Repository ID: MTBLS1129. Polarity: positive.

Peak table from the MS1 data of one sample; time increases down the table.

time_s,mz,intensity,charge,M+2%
204,566.565,2.2e3,-,-
205,830.592,2.4e3,-,-
205,186.036,2.1e3,-,-
205,229.139,2.8e3,-,-
205,236.073,2.5e3,-,-
205,557.293,2.1e3,3,-
206,388.189,3.6e3,2,-
206,249.918,2.5e3,-,-
206,207.125,2.3e3,-,-
207,279.096,6.2e3,1,-
207,215.092,4.9e3,-,-
207,257.975,4.3e3,1,-
207,533.336,2.1e3,-,-
207,73.531,3.6e3,-,-
208,218.974,3.9e3,-,-
208,758.573,2.2e3,-,-
208,581.303,2.4e3,-,-
208,272.933,9.1e3,-,-
209,156.041,8.3e3,-,-
209,304.246,8.3e3,-,-
209,229.142,5.2e3,-,-
209,775.502,2.8e3,-,-
210,188.030,2.6e3,-,-
210,399.773,2.3e3,-,-
210,282.903,3.0e3,-,-
210,216.083,2.1e3,-,-
210,331.209,9.1e3,-,-
210,692.851,4.4e3,2,-
210,692.603,3.1e3,2,-
210,761.586,2.6e3,-,-
210,554.688,2.5e3,-,-
210,245.917,2.4e3,-,-
211,98.985,3.6e3,-,-
211,554.484,3.2e3,-,-
211,183.078,3.1e3,-,-
211,205.057,2.1e3,-,-
211,318.880,1.1e4,-,-
211,273.955,7.9e3,-,-
211,231.908,7.5e3,-,-
211,101.949,6.8e3,-,-
